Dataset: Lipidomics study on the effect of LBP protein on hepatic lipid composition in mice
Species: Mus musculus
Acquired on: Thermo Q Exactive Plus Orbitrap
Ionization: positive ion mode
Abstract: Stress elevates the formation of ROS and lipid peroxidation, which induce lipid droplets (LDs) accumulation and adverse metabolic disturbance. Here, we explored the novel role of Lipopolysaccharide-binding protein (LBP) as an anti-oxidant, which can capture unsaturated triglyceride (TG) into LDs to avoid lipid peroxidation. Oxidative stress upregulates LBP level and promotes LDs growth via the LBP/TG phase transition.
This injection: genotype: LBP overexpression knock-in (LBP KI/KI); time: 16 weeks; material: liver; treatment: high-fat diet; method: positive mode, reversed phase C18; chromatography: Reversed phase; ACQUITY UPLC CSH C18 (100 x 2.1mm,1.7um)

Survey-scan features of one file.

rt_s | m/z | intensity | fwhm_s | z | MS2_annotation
1059 | 876.8047 | 3.1e7 | 5 | 1 | TG 52:2, C55H102O6 [M+NH4]+
1059 | 874.7896 | 1.7e7 | 5 | 1 |
1059 | 902.8192 | 8.3e6 | 5 | 1 | TG 54:3, C57H104O6 [M+NH4]+
1059 | 900.8066 | 5.1e6 | 9 | 1 |
1059 | 872.7746 | 3.5e6 | 7 | - |
1059 | 881.7610 | 3.3e6 | 21 | - |
1059 | 898.7883 | 3.0e6 | 7 | - |
1059 | 849.7765 | 2.6e6 | 6 | - |
1059 | 879.7484 | 2.0e6 | 10 | - |
1059 | 926.8219 | 1.7e6 | 9 | - |
1060 | 946.8836 | 2.2e6 | 10 | 1 |
1061 | 920.8678 | 3.1e6 | 7 | - | TG 55:1, C58H110O6 [M+NH4]+
1063 | 894.8522 | 6.8e6 | 7 | 1 |
1063 | 899.8068 | 2.2e6 | 5 | - |
1067 | 960.8997 | 1.1e7 | 5 | 1 | TG 58:2, C61H114O6 [M+NH4]+
1067 | 939.8393 | 4.0e6 | 5 | 1 |
1067 | 965.8553 | 2.9e6 | 5 | 1 |
1067 | 986.9159 | 1.7e6 | 7 | 1 | TG 60:3, C63H116O6 [M+NH4]+
1068 | 908.8679 | 7.1e7 | 5 | 1 | TG 54:0, C57H110O6 [M+NH4]+
1068 | 934.8836 | 1.6e7 | 5 | 1 |
1068 | 913.8229 | 1.4e7 | 5 | 1 |
1068 | 992.9625 | 2.8e6 | 5 | 1 |
1068 | 978.9474 | 2.6e6 | 5 | 1 | C62H124NO6+
1068 | 607.5693 | 2.3e6 | 5 | 1 | C39H75O4+
1075 | 829.7296 | 3.6e6 | 13 | 1 |
1079 | 936.8997 | 2.9e6 | 7 | 1 |
1079 | 962.9154 | 2.3e6 | 7 | 1 | C61H120NO6+
1081 | 857.7604 | 4.9e6 | 100 | 1 |
1086 | 876.8047 | 1.4e7 | 6 | 1 | TG 52:2, C55H102O6 [M+NH4]+
1086 | 874.7897 | 8.5e6 | 6 | 1 |
1086 | 902.8201 | 3.6e6 | 6 | 1 | TG 54:3, C57H104O6 [M+NH4]+
1086 | 904.8352 | 3.0e6 | 6 | - |
1086 | 848.7746 | 2.3e6 | 6 | 1 | TG 50:2, C53H98O6 [M+NH4]+
1086 | 900.8045 | 2.2e6 | 6 | 1 |
1086 | 872.7746 | 1.7e6 | 6 | 1 |
1106 | 1099.0425 | 1.9e6 | 6 | 1 |
1114 | 1127.0736 | 2.0e6 | 6 | 1 |
1114 | 1101.0580 | 1.8e6 | 8 | 1 |
1153 | 876.8050 | 4.6e6 | 6 | - | TG 52:2, C55H102O6 [M+NH4]+
1153 | 874.7898 | 2.7e6 | 6 | 1 |
